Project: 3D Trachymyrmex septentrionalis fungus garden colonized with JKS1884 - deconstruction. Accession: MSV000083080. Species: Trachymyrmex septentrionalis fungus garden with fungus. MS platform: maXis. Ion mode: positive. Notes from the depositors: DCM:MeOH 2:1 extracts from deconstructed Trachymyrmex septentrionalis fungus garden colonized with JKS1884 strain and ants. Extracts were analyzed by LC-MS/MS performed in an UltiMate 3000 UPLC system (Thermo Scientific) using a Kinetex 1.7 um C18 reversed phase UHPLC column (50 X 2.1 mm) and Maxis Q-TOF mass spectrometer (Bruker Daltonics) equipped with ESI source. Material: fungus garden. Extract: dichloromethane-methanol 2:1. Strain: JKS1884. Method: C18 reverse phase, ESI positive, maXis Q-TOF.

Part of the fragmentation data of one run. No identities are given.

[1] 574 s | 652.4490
```text
495.266 / 1.00
551.326 / 0.50
439.205 / 0.34
496.267 / 0.28
607.389 / 0.24
649.745 / 0.20
552.326 / 0.18
383.145 / 0.12
440.209 / 0.11
608.399 / 0.10
497.261 / 0.07
648.742 / 0.07
650.747 / 0.05
553.329 / 0.05
650.715 / 0.04
551.254 / 0.02
330.359 / 0.02
363.171 / 0.02
123.115 / 0.02
377.235 / 0.02
552.266 / 0.02
576.437 / 0.02
648.696 / 0.02
351.305 / 0.02
609.397 / 0.02
385.109 / 0.02
631.535 / 0.02
163.147 / 0.02
181.165 / 0.02
235.100 / 0.02
412.354 / 0.02
137.134 / 0.02
371.362 / 0.02
97.097 / 0.02
251.176 / 0.02
352.344 / 0.02
```

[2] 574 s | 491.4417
```text
491.443 / 1.00
489.428 / 0.39
488.409 / 0.04
159.078 / 0.04
335.187 / 0.04
318.784 / 0.04
341.818 / 0.04
149.067 / 0.03
273.185 / 0.03
433.206 / 0.03
```

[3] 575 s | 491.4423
```text
491.442 / 1.00
489.423 / 0.18
219.209 / 0.04
194.188 / 0.04
424.414 / 0.03
338.334 / 0.03
103.052 / 0.03
248.212 / 0.03
252.889 / 0.02
462.202 / 0.02
```

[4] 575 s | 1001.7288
```text
913.638 / 1.00
914.643 / 0.62
629.366 / 0.58
783.500 / 0.55
1001.725 / 0.52
871.586 / 0.35
784.503 / 0.32
759.499 / 0.30
687.476 / 0.29
699.449 / 0.26
717.465 / 0.26
853.573 / 0.23
729.489 / 0.23
599.358 / 0.19
617.363 / 0.19
872.586 / 0.19
630.374 / 0.18
505.296 / 0.17
405.217 / 0.17
727.511 / 0.17
700.454 / 0.16
688.487 / 0.15
612.357 / 0.15
895.618 / 0.15
641.374 / 0.14
559.355 / 0.14
569.350 / 0.14
365.226 / 0.14
584.356 / 0.14
565.330 / 0.14
335.217 / 0.14
389.230 / 0.13
765.495 / 0.13
813.582 / 0.13
505.347 / 0.13
517.313 / 0.13
```

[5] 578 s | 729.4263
```text
497.277 / 1.00
498.283 / 0.30
233.155 / 0.21
201.129 / 0.12
441.215 / 0.11
175.114 / 0.05
442.225 / 0.05
202.129 / 0.05
499.280 / 0.04
234.163 / 0.03
498.229 / 0.02
729.420 / 0.02
516.305 / 0.02
233.121 / 0.01
176.119 / 0.01
219.004 / 0.01
229.160 / 0.01
317.207 / 0.01
443.226 / 0.01
727.533 / 0.01
624.377 / 0.01
255.152 / 0.01
219.133 / 0.01
278.013 / 0.01
223.047 / 0.01
282.294 / 0.01
710.677 / 0.01
```

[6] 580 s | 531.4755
```text
531.475 / 1.00
529.457 / 0.24
177.025 / 0.02
95.089 / 0.02
194.112 / 0.02
299.279 / 0.02
470.477 / 0.02
117.076 / 0.02
221.107 / 0.02
186.127 / 0.02
264.214 / 0.02
510.510 / 0.02
163.106 / 0.02
```

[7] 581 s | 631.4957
```text
474.312 / 1.00
530.374 / 0.72
586.438 / 0.38
475.314 / 0.30
531.378 / 0.22
418.251 / 0.21
587.440 / 0.13
419.253 / 0.06
362.187 / 0.04
532.382 / 0.04
476.319 / 0.03
588.445 / 0.03
530.310 / 0.02
324.211 / 0.01
475.249 / 0.01
342.222 / 0.01
```

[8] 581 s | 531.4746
```text
531.474 / 1.00
529.458 / 0.64
529.400 / 0.08
474.330 / 0.05
363.167 / 0.04
262.144 / 0.04
487.406 / 0.04
284.341 / 0.04
379.792 / 0.03
149.129 / 0.03
418.255 / 0.03
109.103 / 0.03
483.382 / 0.03
125.131 / 0.03
```

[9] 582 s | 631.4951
```text
474.312 / 1.00
530.373 / 0.65
586.437 / 0.32
475.314 / 0.29
531.376 / 0.28
418.252 / 0.22
587.437 / 0.15
362.185 / 0.06
532.385 / 0.06
419.253 / 0.05
476.324 / 0.04
588.448 / 0.03
324.203 / 0.02
326.377 / 0.02
474.214 / 0.02
629.529 / 0.02
398.276 / 0.02
420.251 / 0.02
306.128 / 0.01
282.173 / 0.01
175.153 / 0.01
417.265 / 0.01
631.492 / 0.01
219.156 / 0.01
```

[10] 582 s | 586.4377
```text
474.312 / 1.00
418.246 / 0.50
475.316 / 0.33
362.191 / 0.27
530.382 / 0.26
531.366 / 0.09
419.254 / 0.09
427.252 / 0.09
428.250 / 0.09
147.112 / 0.08
337.289 / 0.07
265.076 / 0.07
207.096 / 0.06
362.064 / 0.06
373.384 / 0.06
584.607 / 0.05
351.320 / 0.05
272.972 / 0.05
363.186 / 0.05
583.184 / 0.05
```

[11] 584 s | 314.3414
```text
282.315 / 1.00
283.316 / 0.38
254.283 / 0.12
244.259 / 0.08
312.375 / 0.07
284.082 / 0.06
198.225 / 0.06
255.293 / 0.06
226.260 / 0.06
114.128 / 0.05
165.093 / 0.05
```

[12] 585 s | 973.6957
```text
885.606 / 1.00
886.606 / 0.75
973.694 / 0.73
813.582 / 0.52
814.594 / 0.45
739.512 / 0.40
725.504 / 0.40
501.354 / 0.33
827.598 / 0.29
809.583 / 0.28
939.708 / 0.27
867.592 / 0.25
335.224 / 0.24
699.487 / 0.24
701.496 / 0.23
795.569 / 0.21
573.368 / 0.21
645.469 / 0.20
815.606 / 0.20
491.336 / 0.20
828.593 / 0.20
221.113 / 0.20
787.572 / 0.20
887.622 / 0.20
723.528 / 0.18
671.477 / 0.18
661.454 / 0.18
811.616 / 0.18
675.485 / 0.17
629.483 / 0.17
673.479 / 0.17
662.458 / 0.16
755.575 / 0.16
727.499 / 0.16
726.493 / 0.16
541.389 / 0.16
```

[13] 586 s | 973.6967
```text
885.603 / 1.00
973.688 / 0.70
886.612 / 0.65
661.462 / 0.56
813.590 / 0.51
725.500 / 0.41
501.354 / 0.34
814.589 / 0.31
787.570 / 0.28
673.469 / 0.28
827.596 / 0.27
795.578 / 0.26
645.466 / 0.25
811.603 / 0.23
726.498 / 0.23
851.599 / 0.23
461.377 / 0.22
181.046 / 0.19
702.500 / 0.19
643.473 / 0.19
815.608 / 0.18
675.467 / 0.18
701.509 / 0.18
798.530 / 0.17
477.353 / 0.17
405.228 / 0.17
629.465 / 0.17
939.683 / 0.17
207.102 / 0.16
447.338 / 0.15
644.457 / 0.15
715.519 / 0.15
449.283 / 0.15
685.471 / 0.15
337.163 / 0.15
646.482 / 0.15
```

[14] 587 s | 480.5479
```text
480.549 / 1.00
256.301 / 0.07
328.354 / 0.04
223.179 / 0.03
478.533 / 0.03
333.356 / 0.03
356.388 / 0.03
272.300 / 0.02
264.182 / 0.02
188.115 / 0.02
329.156 / 0.02
338.388 / 0.02
147.117 / 0.02
200.238 / 0.02
```

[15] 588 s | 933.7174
```text
845.631 / 1.00
846.622 / 0.64
933.716 / 0.45
915.704 / 0.30
485.361 / 0.23
653.487 / 0.23
335.214 / 0.17
680.488 / 0.16
635.295 / 0.14
916.722 / 0.14
847.638 / 0.14
635.480 / 0.14
317.210 / 0.14
763.583 / 0.13
917.714 / 0.13
844.615 / 0.13
794.592 / 0.12
277.212 / 0.12
566.388 / 0.12
805.638 / 0.11
401.264 / 0.10
565.377 / 0.09
491.389 / 0.09
793.615 / 0.09
862.614 / 0.08
621.467 / 0.08
543.373 / 0.08
163.151 / 0.08
634.273 / 0.08
931.718 / 0.08
269.195 / 0.07
275.200 / 0.07
127.110 / 0.07
181.123 / 0.07
473.280 / 0.07
544.375 / 0.07
```

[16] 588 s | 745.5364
```text
745.535 / 1.00
433.305 / 0.95
335.218 / 0.71
434.309 / 0.28
336.223 / 0.14
497.281 / 0.14
727.497 / 0.09
490.366 / 0.08
498.275 / 0.07
657.435 / 0.07
615.408 / 0.07
109.101 / 0.07
743.528 / 0.06
451.319 / 0.06
435.312 / 0.06
489.346 / 0.06
488.363 / 0.05
618.417 / 0.05
151.072 / 0.05
627.460 / 0.05
635.427 / 0.05
587.353 / 0.04
377.313 / 0.04
194.163 / 0.04
159.119 / 0.04
239.245 / 0.04
431.305 / 0.04
467.372 / 0.04
209.137 / 0.04
333.272 / 0.04
701.427 / 0.04
269.194 / 0.04
393.321 / 0.04
111.117 / 0.04
405.312 / 0.04
728.523 / 0.04
```

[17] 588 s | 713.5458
```text
433.307 / 1.00
713.553 / 0.56
434.308 / 0.49
435.315 / 0.14
497.276 / 0.08
433.255 / 0.07
135.120 / 0.05
285.214 / 0.04
385.315 / 0.04
251.045 / 0.04
173.109 / 0.04
216.119 / 0.03
172.094 / 0.03
375.220 / 0.03
352.150 / 0.03
193.125 / 0.03
157.105 / 0.03
163.149 / 0.03
269.137 / 0.03
285.249 / 0.03
265.138 / 0.03
496.267 / 0.03
223.214 / 0.03
171.119 / 0.03
177.130 / 0.03
335.218 / 0.03
199.068 / 0.03
669.449 / 0.03
175.096 / 0.02
239.051 / 0.02
184.115 / 0.02
319.189 / 0.02
444.358 / 0.02
```

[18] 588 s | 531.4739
```text
531.469 / 1.00
235.163 / 0.19
528.549 / 0.14
95.087 / 0.10
487.396 / 0.08
529.497 / 0.07
296.334 / 0.07
360.176 / 0.06
118.095 / 0.06
121.089 / 0.06
182.158 / 0.06
107.086 / 0.06
194.156 / 0.05
249.075 / 0.05
149.131 / 0.05
236.170 / 0.05
271.147 / 0.05
189.164 / 0.05
325.234 / 0.05
396.416 / 0.05
```

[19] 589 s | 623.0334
```text
540.006 / 1.00
620.705 / 0.89
623.032 / 0.85
477.989 / 0.36
393.971 / 0.33
475.993 / 0.32
558.022 / 0.30
300.324 / 0.29
413.979 / 0.21
455.989 / 0.17
331.957 / 0.15
541.012 / 0.14
415.973 / 0.13
351.963 / 0.08
456.991 / 0.06
291.943 / 0.06
311.945 / 0.05
559.023 / 0.05
395.970 / 0.05
457.988 / 0.05
371.966 / 0.05
557.967 / 0.05
411.983 / 0.05
333.947 / 0.05
282.278 / 0.05
352.016 / 0.05
301.326 / 0.04
373.963 / 0.04
478.961 / 0.04
494.002 / 0.04
290.938 / 0.04
329.966 / 0.04
289.941 / 0.04
```

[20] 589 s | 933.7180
```text
845.626 / 1.00
933.723 / 0.61
846.633 / 0.46
915.703 / 0.38
916.714 / 0.37
917.712 / 0.21
847.647 / 0.19
764.595 / 0.18
485.348 / 0.18
817.625 / 0.18
335.222 / 0.17
317.210 / 0.16
621.483 / 0.16
415.278 / 0.14
654.479 / 0.13
565.380 / 0.13
473.277 / 0.12
793.590 / 0.12
794.621 / 0.11
681.510 / 0.11
795.591 / 0.11
336.223 / 0.11
637.470 / 0.10
680.501 / 0.10
821.636 / 0.10
653.477 / 0.10
735.549 / 0.09
635.297 / 0.09
323.155 / 0.09
765.605 / 0.09
823.626 / 0.09
635.451 / 0.09
719.495 / 0.08
804.623 / 0.08
599.495 / 0.08
530.344 / 0.08
```

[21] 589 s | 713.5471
```text
433.305 / 1.00
713.551 / 0.37
434.306 / 0.31
435.306 / 0.08
497.270 / 0.03
95.085 / 0.03
695.546 / 0.03
247.165 / 0.03
696.540 / 0.02
227.078 / 0.02
434.244 / 0.02
496.266 / 0.02
239.059 / 0.02
377.155 / 0.02
500.411 / 0.02
161.097 / 0.02
351.231 / 0.02
197.135 / 0.02
135.119 / 0.02
539.420 / 0.02
333.193 / 0.02
135.086 / 0.02
378.331 / 0.02
363.257 / 0.02
537.397 / 0.02
413.294 / 0.02
97.069 / 0.02
249.161 / 0.02
303.059 / 0.02
230.079 / 0.02
304.232 / 0.02
109.099 / 0.02
324.237 / 0.02
364.158 / 0.02
```

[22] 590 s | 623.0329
```text
540.006 / 1.00
620.708 / 0.95
623.033 / 0.90
393.975 / 0.39
558.019 / 0.35
300.326 / 0.32
477.993 / 0.30
475.996 / 0.24
455.990 / 0.23
301.329 / 0.17
415.973 / 0.14
541.002 / 0.13
413.977 / 0.11
290.930 / 0.10
457.981 / 0.10
353.956 / 0.09
620.627 / 0.09
395.964 / 0.08
289.943 / 0.08
351.962 / 0.07
331.958 / 0.07
300.294 / 0.07
416.956 / 0.06
287.948 / 0.06
309.951 / 0.06
349.967 / 0.05
282.276 / 0.05
373.963 / 0.05
394.961 / 0.05
478.992 / 0.04
414.957 / 0.04
559.013 / 0.04
267.273 / 0.04
479.986 / 0.04
476.996 / 0.04
333.946 / 0.03
```

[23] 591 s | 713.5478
```text
433.307 / 1.00
713.550 / 0.41
434.310 / 0.22
695.534 / 0.07
123.117 / 0.05
497.264 / 0.05
433.244 / 0.05
439.207 / 0.04
435.307 / 0.04
246.105 / 0.04
249.165 / 0.04
496.256 / 0.04
167.137 / 0.03
126.090 / 0.03
285.226 / 0.03
557.387 / 0.03
617.521 / 0.03
211.100 / 0.03
209.089 / 0.03
431.234 / 0.03
239.135 / 0.03
242.191 / 0.03
236.162 / 0.03
116.088 / 0.03
404.766 / 0.03
499.443 / 0.03
190.166 / 0.03
247.137 / 0.03
370.371 / 0.03
```

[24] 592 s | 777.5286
```text
433.309 / 1.00
605.416 / 0.43
434.317 / 0.25
606.406 / 0.23
492.316 / 0.12
777.535 / 0.11
493.323 / 0.10
435.309 / 0.10
431.293 / 0.09
587.418 / 0.08
505.318 / 0.08
713.552 / 0.08
608.414 / 0.07
347.184 / 0.07
339.187 / 0.06
539.323 / 0.06
639.429 / 0.06
365.232 / 0.06
433.233 / 0.06
195.097 / 0.06
185.153 / 0.05
603.399 / 0.05
407.284 / 0.05
153.130 / 0.05
220.131 / 0.05
147.117 / 0.05
187.101 / 0.05
207.093 / 0.05
308.161 / 0.05
318.300 / 0.05
257.119 / 0.05
261.113 / 0.05
533.352 / 0.05
547.367 / 0.05
603.524 / 0.05
215.154 / 0.05
```

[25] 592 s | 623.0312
```text
620.711 / 1.00
540.007 / 0.79
623.036 / 0.77
477.991 / 0.41
300.326 / 0.27
475.994 / 0.20
393.970 / 0.17
455.983 / 0.16
558.015 / 0.15
413.971 / 0.12
331.953 / 0.12
353.956 / 0.10
541.006 / 0.09
351.960 / 0.08
289.945 / 0.08
287.948 / 0.07
457.984 / 0.07
125.992 / 0.06
301.329 / 0.05
415.968 / 0.05
414.980 / 0.04
352.951 / 0.04
291.946 / 0.04
288.930 / 0.04
247.934 / 0.04
312.363 / 0.04
493.993 / 0.04
621.408 / 0.04
373.959 / 0.03
248.980 / 0.03
416.952 / 0.03
349.957 / 0.03
300.291 / 0.03
285.947 / 0.03
333.944 / 0.03
269.937 / 0.03
```

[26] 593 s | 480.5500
```text
480.549 / 1.00
478.542 / 0.05
284.337 / 0.04
312.368 / 0.03
328.370 / 0.03
256.285 / 0.02
228.273 / 0.02
143.169 / 0.02
239.216 / 0.02
357.390 / 0.02
172.211 / 0.02
173.208 / 0.02
```

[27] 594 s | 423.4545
```text
228.232 / 1.00
172.206 / 0.94
352.357 / 0.90
382.401 / 0.61
392.395 / 0.60
284.297 / 0.59
296.304 / 0.58
332.123 / 0.56
99.043 / 0.53
356.397 / 0.51
155.080 / 0.47
265.249 / 0.46
275.178 / 0.45
172.167 / 0.44
228.268 / 0.44
147.092 / 0.43
313.370 / 0.42
340.398 / 0.40
297.220 / 0.39
```

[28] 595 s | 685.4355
```text
685.435 / 1.00
629.371 / 0.24
630.364 / 0.06
629.318 / 0.06
423.210 / 0.05
193.118 / 0.03
683.607 / 0.03
415.242 / 0.02
497.249 / 0.02
281.240 / 0.02
315.233 / 0.02
273.181 / 0.02
173.076 / 0.02
```

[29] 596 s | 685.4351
```text
685.436 / 1.00
629.377 / 0.14
631.362 / 0.08
630.388 / 0.08
193.123 / 0.06
423.222 / 0.04
176.028 / 0.04
193.098 / 0.04
361.252 / 0.04
213.065 / 0.03
375.303 / 0.03
459.311 / 0.03
427.282 / 0.03
123.047 / 0.03
683.617 / 0.03
503.330 / 0.03
171.095 / 0.03
120.045 / 0.03
225.113 / 0.03
212.198 / 0.02
250.254 / 0.02
303.186 / 0.02
573.300 / 0.02
```

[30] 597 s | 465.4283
```text
465.427 / 1.00
297.237 / 0.05
109.102 / 0.04
273.152 / 0.04
324.347 / 0.03
183.182 / 0.03
```

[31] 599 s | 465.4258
```text
465.425 / 1.00
123.037 / 0.03
450.468 / 0.03
463.233 / 0.02
370.274 / 0.02
422.437 / 0.02
191.196 / 0.02
340.394 / 0.02
```

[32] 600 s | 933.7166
```text
845.627 / 1.00
933.720 / 0.60
846.632 / 0.59
335.219 / 0.32
915.705 / 0.30
916.710 / 0.28
653.475 / 0.26
680.499 / 0.26
793.597 / 0.22
847.638 / 0.22
764.591 / 0.22
317.207 / 0.18
804.615 / 0.17
565.381 / 0.15
654.478 / 0.14
621.479 / 0.14
635.464 / 0.13
247.131 / 0.13
336.219 / 0.12
693.496 / 0.12
763.586 / 0.12
599.504 / 0.11
569.387 / 0.10
805.632 / 0.10
848.626 / 0.09
834.620 / 0.09
613.454 / 0.09
806.632 / 0.09
473.287 / 0.08
803.614 / 0.08
794.595 / 0.08
613.481 / 0.08
917.697 / 0.07
765.591 / 0.07
805.597 / 0.07
149.131 / 0.07
```

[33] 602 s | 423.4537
```text
267.270 / 1.00
97.103 / 0.86
172.206 / 0.50
296.291 / 0.45
193.198 / 0.42
98.104 / 0.40
111.118 / 0.40
295.176 / 0.39
353.362 / 0.38
95.086 / 0.33
340.358 / 0.33
278.278 / 0.33
168.116 / 0.32
336.343 / 0.32
171.211 / 0.31
167.088 / 0.27
294.064 / 0.26
```

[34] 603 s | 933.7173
```text
845.626 / 1.00
933.716 / 0.67
804.623 / 0.52
846.630 / 0.51
915.708 / 0.35
916.700 / 0.33
653.471 / 0.29
805.612 / 0.29
335.219 / 0.24
680.493 / 0.23
847.647 / 0.20
317.211 / 0.18
513.349 / 0.18
803.606 / 0.15
693.512 / 0.15
485.362 / 0.15
764.589 / 0.15
654.494 / 0.14
621.486 / 0.14
917.724 / 0.13
806.638 / 0.13
694.505 / 0.13
781.602 / 0.13
821.617 / 0.12
569.378 / 0.12
570.391 / 0.11
635.469 / 0.11
793.591 / 0.11
806.589 / 0.10
473.288 / 0.10
681.491 / 0.10
763.584 / 0.10
765.589 / 0.10
565.384 / 0.09
486.362 / 0.09
525.398 / 0.09
```

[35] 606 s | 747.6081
```text
747.613 / 1.00
467.376 / 0.06
109.103 / 0.06
95.092 / 0.05
300.317 / 0.04
435.312 / 0.04
240.245 / 0.04
313.277 / 0.04
490.365 / 0.04
317.213 / 0.04
197.127 / 0.03
247.174 / 0.03
745.608 / 0.03
651.446 / 0.03
745.539 / 0.03
213.161 / 0.03
338.248 / 0.03
436.333 / 0.03
474.375 / 0.03
433.309 / 0.03
305.242 / 0.03
434.305 / 0.03
141.095 / 0.03
266.137 / 0.03
301.324 / 0.03
245.189 / 0.03
657.437 / 0.03
263.211 / 0.03
505.328 / 0.03
744.701 / 0.03
586.467 / 0.03
647.453 / 0.03
111.083 / 0.03
414.387 / 0.03
165.128 / 0.03
225.183 / 0.03
```

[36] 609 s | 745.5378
```text
433.306 / 1.00
434.309 / 0.32
657.448 / 0.28
658.448 / 0.14
335.217 / 0.14
492.317 / 0.10
745.542 / 0.09
435.310 / 0.07
505.328 / 0.06
727.533 / 0.04
247.131 / 0.04
493.321 / 0.04
659.456 / 0.04
317.205 / 0.03
451.324 / 0.03
336.217 / 0.03
506.329 / 0.02
301.138 / 0.02
629.460 / 0.02
449.302 / 0.02
728.517 / 0.02
576.408 / 0.02
605.413 / 0.02
452.319 / 0.02
378.319 / 0.02
494.330 / 0.01
511.332 / 0.01
405.311 / 0.01
617.437 / 0.01
534.373 / 0.01
578.423 / 0.01
524.318 / 0.01
575.403 / 0.01
307.168 / 0.01
145.065 / 0.01
377.315 / 0.01
```

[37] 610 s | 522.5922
```text
522.591 / 1.00
268.300 / 0.13
296.330 / 0.11
328.350 / 0.11
520.571 / 0.10
239.237 / 0.10
282.309 / 0.08
270.315 / 0.07
286.315 / 0.06
352.389 / 0.04
267.264 / 0.04
507.572 / 0.04
154.128 / 0.03
163.069 / 0.03
163.142 / 0.03
506.550 / 0.03
520.532 / 0.03
356.380 / 0.03
407.067 / 0.03
240.233 / 0.03
266.260 / 0.03
269.293 / 0.03
338.373 / 0.03
347.188 / 0.03
278.134 / 0.03
300.335 / 0.03
242.240 / 0.03
271.318 / 0.02
153.091 / 0.02
249.108 / 0.02
336.363 / 0.02
480.571 / 0.02
171.117 / 0.02
```

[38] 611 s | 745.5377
```text
433.306 / 1.00
434.310 / 0.24
492.321 / 0.19
657.449 / 0.19
335.219 / 0.16
505.332 / 0.12
616.441 / 0.10
658.450 / 0.10
745.532 / 0.09
727.524 / 0.06
506.329 / 0.06
493.319 / 0.06
435.318 / 0.05
561.398 / 0.05
617.443 / 0.05
524.322 / 0.04
247.128 / 0.04
317.214 / 0.04
491.312 / 0.03
378.321 / 0.03
576.417 / 0.03
605.420 / 0.03
519.338 / 0.03
618.452 / 0.03
575.401 / 0.03
547.376 / 0.02
615.437 / 0.02
629.454 / 0.02
728.529 / 0.02
451.312 / 0.02
187.108 / 0.02
523.334 / 0.02
173.095 / 0.02
307.174 / 0.02
336.220 / 0.02
587.419 / 0.02
```

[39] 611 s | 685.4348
```text
685.435 / 1.00
553.335 / 0.01
```

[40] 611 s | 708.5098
```text
551.327 / 1.00
495.264 / 0.92
607.389 / 0.84
663.453 / 0.45
608.394 / 0.37
552.331 / 0.35
496.269 / 0.28
664.457 / 0.20
439.200 / 0.17
609.398 / 0.08
553.332 / 0.07
665.457 / 0.05
440.205 / 0.05
497.273 / 0.05
383.144 / 0.04
663.389 / 0.02
708.512 / 0.01
610.398 / 0.01
```
